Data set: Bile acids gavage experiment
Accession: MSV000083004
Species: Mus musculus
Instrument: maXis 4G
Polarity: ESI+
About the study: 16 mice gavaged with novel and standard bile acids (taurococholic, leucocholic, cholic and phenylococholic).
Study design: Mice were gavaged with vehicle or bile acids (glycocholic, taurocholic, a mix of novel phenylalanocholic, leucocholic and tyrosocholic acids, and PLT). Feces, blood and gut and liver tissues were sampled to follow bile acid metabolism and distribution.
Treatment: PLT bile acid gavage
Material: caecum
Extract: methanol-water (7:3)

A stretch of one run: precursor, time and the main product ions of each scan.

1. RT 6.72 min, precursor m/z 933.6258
(545.338, 3),(544.338, 14),(522.352, 9),(498.340, 5),(497.340, 28),(496.338, 100),(478.331, 3),(460.279, 4),(438.294, 7),(184.077, 12),(104.110, 6)

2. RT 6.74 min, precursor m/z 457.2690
(451.210, 5),(418.239, 4),(417.237, 100),(399.225, 6),(313.271, 7),(284.292, 12),(282.280, 3),(266.284, 5),(195.002, 4),(184.073, 3),(176.993, 28),(173.023, 3),(155.013, 21),(145.998, 6)

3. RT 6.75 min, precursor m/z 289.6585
(274.018, 16),(256.007, 12),(240.099, 17),(237.990, 15),(228.980, 19),(216.978, 22),(214.939, 24),(212.946, 10),(190.963, 16),(188.924, 15),(184.074, 100),(167.021, 14),(125.005, 18),(104.109, 27)

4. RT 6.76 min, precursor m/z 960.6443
(544.336, 9),(524.360, 8),(523.357, 33),(522.354, 100),(504.334, 3),(502.328, 8),(482.352, 4),(481.345, 8),(480.343, 23),(339.292, 3),(184.075, 11),(104.111, 16)

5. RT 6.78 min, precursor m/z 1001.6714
(545.336, 10),(544.335, 47),(523.357, 32),(522.352, 100),(519.321, 6),(518.321, 8),(504.346, 5),(502.332, 4),(485.265, 6),(482.355, 7),(481.346, 11),(480.343, 31),(184.071, 11),(104.111, 17)

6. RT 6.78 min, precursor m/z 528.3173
(525.366, 11),(522.358, 18),(481.361, 13),(478.333, 13),(473.267, 12),(389.313, 25),(342.302, 12),(341.303, 20),(339.286, 24),(337.268, 18),(185.070, 11),(184.076, 25),(105.114, 14),(104.111, 100)

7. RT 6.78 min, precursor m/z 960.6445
(544.339, 6),(523.358, 24),(522.354, 100),(518.315, 3),(503.322, 4),(502.325, 12),(496.331, 8),(485.265, 4),(482.354, 4),(481.349, 10),(480.343, 46),(438.293, 5),(184.073, 17),(104.111, 6)

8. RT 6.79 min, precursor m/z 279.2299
(228.983, 11),(216.978, 32),(210.971, 7),(198.969, 13),(190.965, 100),(184.073, 36),(172.953, 42),(154.943, 34),(149.017, 10),(136.934, 41),(125.004, 22),(118.924, 14),(104.113, 34),(98.988, 8)

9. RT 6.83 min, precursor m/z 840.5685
(545.336, 49),(544.334, 100),(523.351, 10),(522.348, 9),(518.315, 15),(499.216, 8),(486.271, 17),(485.260, 39),(438.197, 8),(427.284, 16),(417.231, 8),(264.139, 8),(135.006, 9),(104.111, 54)

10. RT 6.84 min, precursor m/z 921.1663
(911.482, 19),(545.341, 29),(544.335, 100),(523.354, 26),(522.357, 17),(518.325, 30),(480.306, 31),(468.308, 16),(438.298, 40),(403.187, 20),(314.149, 17),(161.095, 19),(136.079, 22),(104.113, 24)

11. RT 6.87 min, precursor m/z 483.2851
(481.335, 6),(481.292, 5),(480.345, 11),(477.228, 5),(459.215, 18),(444.253, 4),(443.251, 100),(425.243, 7),(339.289, 4),(313.272, 24),(310.309, 5),(292.298, 6),(184.075, 6),(176.995, 17)

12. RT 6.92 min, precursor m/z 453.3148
(453.315, 100),(361.272, 5),(337.208, 2),(280.297, 3),(214.935, 1),(190.962, 1),(177.094, 1),(149.060, 1),(137.060, 4),(125.008, 1),(123.043, 1),(116.047, 1),(115.041, 20),(49.925, 1)

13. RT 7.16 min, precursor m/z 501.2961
(499.376, 4),(495.232, 2),(477.224, 4),(462.269, 4),(461.262, 100),(443.251, 12),(341.304, 16),(195.004, 3),(164.012, 2)

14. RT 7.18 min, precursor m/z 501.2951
(499.371, 3),(462.265, 6),(461.262, 100),(443.252, 14),(341.302, 11),(327.290, 3),(195.006, 4),(164.009, 4),(146.001, 4),(120.969, 3)

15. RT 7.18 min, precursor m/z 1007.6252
(546.355, 10),(527.206, 5),(526.308, 16),(525.373, 34),(524.368, 100),(504.301, 6),(483.323, 26),(482.322, 96),(465.312, 10),(464.310, 22),(421.274, 9),(342.306, 12),(341.301, 49),(184.073, 21)

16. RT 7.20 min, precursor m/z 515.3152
(515.319, 100),(513.346, 6),(459.247, 10),(425.245, 5),(340.289, 7),(339.152, 5),(251.026, 13),(195.006, 11),(184.071, 9),(176.997, 21),(161.131, 5),(155.015, 7),(113.099, 5),(98.988, 6)

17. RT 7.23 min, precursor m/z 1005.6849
(548.355, 2),(547.358, 5),(546.350, 20),(526.380, 5),(525.375, 31),(524.369, 100),(506.361, 2),(482.322, 3),(184.075, 7),(104.111, 10)

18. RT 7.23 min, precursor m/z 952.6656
(548.357, 5),(547.355, 26),(546.354, 100),(525.372, 6),(524.368, 9),(488.274, 2),(487.275, 14),(120.085, 2),(105.109, 2),(104.112, 25),(104.090, 3)

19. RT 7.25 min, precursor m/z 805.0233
(761.282, 6),(547.349, 15),(546.352, 100),(546.289, 5),(525.372, 27),(524.370, 92),(524.305, 9),(487.281, 7),(464.308, 5),(429.301, 7),(373.070, 5),(331.221, 5),(184.075, 18),(104.112, 84)

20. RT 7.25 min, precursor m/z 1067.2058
(644.016, 2),(572.362, 3),(570.266, 3),(551.398, 2),(548.372, 6),(548.286, 4),(547.362, 15),(546.351, 100),(546.289, 4),(527.310, 3),(526.315, 3),(525.372, 13),(524.371, 34),(104.112, 7)

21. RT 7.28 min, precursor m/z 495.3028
(313.269, 3),(229.048, 8),(184.076, 74),(175.036, 4),(173.028, 6),(155.013, 100),(125.002, 3),(123.119, 5),(116.998, 4),(107.092, 4),(104.111, 15),(98.988, 70),(95.089, 6),(81.074, 5)

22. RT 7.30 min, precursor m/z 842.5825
(549.286, 2),(548.296, 8),(547.355, 35),(546.351, 100),(489.213, 2),(488.279, 8),(487.278, 34),(461.258, 3),(341.307, 3),(208.003, 3),(184.076, 4),(104.112, 46)

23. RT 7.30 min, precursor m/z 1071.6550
(570.295, 5),(549.307, 6),(548.359, 8),(548.298, 32),(548.251, 4),(547.354, 35),(546.352, 100),(525.378, 4),(524.368, 24),(487.281, 6),(457.216, 3),(208.002, 4),(184.073, 6),(104.111, 23)

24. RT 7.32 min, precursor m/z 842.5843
(840.501, 6),(547.357, 23),(546.351, 100),(488.276, 6),(487.273, 19),(467.312, 13),(429.303, 5),(397.185, 7),(341.308, 9),(209.075, 7),(208.002, 7),(134.026, 5),(104.113, 27),(98.062, 5)

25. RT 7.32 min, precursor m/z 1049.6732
(1047.728, 4),(546.356, 8),(527.311, 4),(526.375, 9),(526.313, 20),(525.374, 26),(524.370, 100),(524.302, 5),(508.301, 9),(342.306, 5),(341.307, 8),(184.075, 10),(106.057, 6),(104.112, 8)

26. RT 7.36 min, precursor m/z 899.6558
(468.317, 5),(467.316, 16),(466.327, 20),(457.338, 5),(456.337, 25),(455.333, 100),(448.318, 2)

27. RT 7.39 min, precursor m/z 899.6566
(468.320, 4),(467.322, 18),(466.327, 42),(457.338, 3),(456.335, 25),(455.330, 100),(448.322, 4),(312.327, 4),(294.315, 7)

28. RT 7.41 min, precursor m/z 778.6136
(479.309, 2),(477.233, 4),(467.316, 2),(457.334, 6),(457.298, 3),(456.334, 30),(455.332, 100),(455.250, 3),(453.319, 2),(346.268, 5),(345.241, 4),(341.303, 2),(184.073, 17),(115.040, 3)

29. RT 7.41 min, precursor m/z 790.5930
(491.268, 5),(489.314, 10),(488.307, 33),(469.322, 7),(468.315, 27),(467.312, 100),(466.301, 7),(465.291, 5),(446.269, 5),(445.264, 27),(427.264, 5),(346.270, 5),(323.258, 3),(184.075, 37)

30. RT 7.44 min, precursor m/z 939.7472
(641.494, 11),(640.488, 40),(639.484, 100),(375.240, 5),(357.230, 7),(345.233, 3),(341.206, 2)

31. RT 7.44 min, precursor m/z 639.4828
(639.487, 12),(376.242, 7),(375.239, 51),(359.240, 3),(358.233, 12),(357.229, 100),(343.223, 2),(341.210, 4),(340.220, 8),(339.219, 44),(321.209, 4),(319.224, 2)

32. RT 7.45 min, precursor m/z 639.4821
(639.483, 15),(380.240, 6),(376.246, 5),(375.241, 63),(359.241, 7),(358.232, 31),(357.229, 100),(357.154, 4),(340.215, 16),(339.221, 81),(339.151, 5),(283.262, 5),(195.136, 6),(184.072, 5)

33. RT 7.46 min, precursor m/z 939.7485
(759.510, 7),(644.002, 7),(640.489, 36),(639.483, 100),(548.298, 9),(533.874, 7),(518.315, 8),(500.382, 9),(357.233, 16),(357.195, 11),(341.309, 8),(339.299, 10),(323.249, 9),(251.031, 14)

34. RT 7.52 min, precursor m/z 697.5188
(697.519, 100),(478.333, 5),(457.333, 5),(405.263, 5),(353.199, 5),(341.302, 5),(339.153, 5),(305.135, 5),(237.108, 6),(229.101, 4),(184.076, 5),(169.027, 12),(147.102, 5),(104.112, 8)

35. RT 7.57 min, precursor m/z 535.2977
(535.302, 6),(460.219, 5),(443.244, 8),(341.307, 8),(269.041, 6),(235.151, 5),(195.002, 13),(184.075, 100),(176.996, 17),(146.984, 5),(125.003, 11),(107.092, 4),(104.109, 17),(86.102, 6)

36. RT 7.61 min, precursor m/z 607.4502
(607.450, 100),(478.226, 6),(475.219, 6),(405.294, 6),(373.217, 6),(338.238, 15),(338.202, 6),(337.232, 72),(285.004, 7),(246.230, 6),(237.106, 10),(222.956, 5),(214.142, 8),(172.095, 7)

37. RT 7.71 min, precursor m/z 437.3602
(313.268, 12),(308.187, 6),(280.925, 7),(191.099, 6),(170.999, 7),(163.150, 6),(163.075, 14),(149.059, 39),(137.064, 30),(127.013, 9),(124.053, 8),(123.047, 100),(113.001, 8),(98.989, 11)

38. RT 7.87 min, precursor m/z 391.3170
(264.273, 6),(262.999, 7),(256.121, 6),(209.089, 8),(177.150, 8),(177.093, 8),(163.078, 40),(149.062, 50),(147.079, 7),(137.062, 28),(133.069, 7),(124.050, 14),(123.047, 100),(111.084, 6)

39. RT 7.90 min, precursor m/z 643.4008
(641.449, 4),(641.399, 3),(359.187, 20),(353.229, 4),(348.293, 8),(343.210, 4),(343.180, 5),(342.181, 19),(341.176, 100),(341.128, 4),(335.251, 7),(321.238, 4),(317.200, 5),(165.094, 5)

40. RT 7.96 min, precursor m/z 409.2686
(389.300, 8),(335.184, 12),(322.286, 4),(317.176, 9),(169.027, 61),(139.020, 5),(137.063, 6),(135.121, 7),(124.049, 5),(123.048, 81),(113.003, 100),(111.052, 5),(107.098, 4),(94.994, 6)

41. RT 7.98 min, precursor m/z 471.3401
(471.342, 100),(322.285, 6),(321.274, 17),(310.170, 2),(282.208, 2),(269.185, 2),(231.056, 2),(215.174, 5),(204.978, 7),(196.100, 2),(187.124, 2),(186.960, 2),(173.059, 3),(109.105, 2)

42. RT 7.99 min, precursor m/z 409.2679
(389.298, 4),(362.300, 4),(317.183, 5),(316.185, 4),(205.118, 3),(184.072, 6),(169.028, 48),(151.076, 5),(149.043, 3),(147.084, 5),(139.014, 5),(125.053, 4),(123.047, 31),(113.004, 100)

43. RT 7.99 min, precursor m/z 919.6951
(487.275, 3),(473.352, 6),(472.345, 33),(471.342, 100),(470.336, 12)

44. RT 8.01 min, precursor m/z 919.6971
(487.277, 8),(479.251, 3),(473.345, 3),(472.348, 32),(471.342, 100),(470.330, 22),(469.330, 3),(469.281, 3),(429.345, 3),(339.291, 4),(313.279, 3),(293.083, 2),(184.075, 3),(86.064, 2)

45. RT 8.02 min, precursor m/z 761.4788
(761.481, 22),(480.247, 2),(471.337, 2),(185.076, 5),(184.073, 100),(183.043, 2),(125.002, 2)

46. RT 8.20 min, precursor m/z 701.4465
(375.221, 3),(374.213, 28),(373.211, 100),(185.079, 4),(184.074, 87)

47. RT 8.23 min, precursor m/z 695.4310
(693.496, 8),(395.190, 6),(381.194, 7),(369.200, 6),(368.198, 16),(367.192, 100),(363.289, 12),(278.171, 10),(209.155, 6),(199.090, 7),(191.136, 6),(163.070, 7),(113.068, 6),(103.085, 7)

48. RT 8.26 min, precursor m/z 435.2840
(433.324, 2),(287.201, 3),(191.109, 5),(169.027, 60),(152.079, 6),(151.078, 10),(151.038, 2),(150.100, 3),(123.124, 4),(123.082, 4),(114.006, 2),(113.003, 100),(97.068, 3),(95.087, 5)

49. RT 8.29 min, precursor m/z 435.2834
(191.109, 3),(170.031, 6),(169.027, 66),(151.074, 5),(139.019, 3),(135.121, 2),(113.003, 100),(95.091, 6)

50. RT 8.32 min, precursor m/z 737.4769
(737.476, 54),(734.563, 7),(431.247, 5),(350.208, 5),(349.208, 12),(343.189, 6),(339.173, 5),(306.279, 6),(185.077, 11),(184.076, 100),(177.114, 7),(161.115, 7),(141.095, 5),(86.100, 7)

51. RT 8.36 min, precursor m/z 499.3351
(499.335, 100),(497.362, 4),(497.257, 5),(483.337, 6),(367.131, 4),(337.210, 8),(184.070, 6),(179.068, 4),(156.054, 4),(155.013, 5),(149.067, 5),(137.063, 6),(121.105, 4),(116.074, 5)

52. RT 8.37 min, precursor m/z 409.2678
(389.267, 7),(372.179, 6),(268.127, 6),(237.128, 7),(214.168, 6),(191.109, 8),(173.137, 6),(169.028, 45),(161.136, 6),(151.076, 11),(129.070, 7),(115.009, 6),(113.004, 100),(107.092, 9)

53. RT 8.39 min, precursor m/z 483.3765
(483.381, 100),(481.364, 18),(481.334, 10),(455.374, 7),(453.394, 7),(453.366, 5),(450.244, 10),(449.223, 5),(321.279, 11),(205.023, 5),(203.082, 5),(184.001, 5),(183.042, 7),(156.965, 6)

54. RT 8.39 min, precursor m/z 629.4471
(351.215, 3),(350.214, 24),(349.211, 100),(326.214, 7),(325.211, 31)

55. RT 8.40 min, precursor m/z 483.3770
(483.377, 100),(481.367, 9),(454.373, 7),(453.367, 9),(448.232, 7),(379.240, 5),(339.291, 6),(223.040, 5),(167.143, 5),(165.091, 5),(159.115, 6),(155.015, 6),(107.089, 5),(95.090, 7)

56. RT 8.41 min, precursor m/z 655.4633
(655.454, 5),(485.364, 6),(376.224, 29),(375.223, 100),(373.213, 9),(353.266, 5),(350.219, 9),(349.204, 29),(341.299, 5),(325.222, 11),(325.203, 13),(299.193, 7),(265.103, 5),(232.093, 5)

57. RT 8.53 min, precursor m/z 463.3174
(345.276, 11),(339.277, 12),(325.216, 13),(205.132, 16),(203.144, 11),(191.107, 15),(188.113, 10),(177.093, 30),(175.110, 10),(166.094, 12),(165.093, 100),(163.116, 17),(155.012, 13),(149.096, 28)

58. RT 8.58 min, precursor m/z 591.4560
(591.458, 100),(589.444, 2),(509.293, 1),(444.277, 2),(322.239, 3),(321.236, 22),(306.280, 2),(294.209, 4),(293.207, 31),(291.230, 2),(291.159, 2),(137.059, 2),(119.090, 2),(104.109, 3)

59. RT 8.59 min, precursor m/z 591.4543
(591.457, 100),(589.429, 2),(322.237, 5),(321.236, 28),(294.209, 4),(293.208, 35),(293.172, 3),(236.207, 1),(191.112, 1),(184.074, 1),(178.169, 1),(123.048, 1),(120.085, 1),(104.109, 2)

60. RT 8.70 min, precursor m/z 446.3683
(205.123, 12),(191.106, 21),(189.126, 8),(183.044, 14),(177.098, 13),(174.100, 9),(165.094, 100),(159.116, 13),(155.016, 17),(151.078, 71),(149.101, 11),(137.098, 11),(98.987, 21),(95.091, 13)
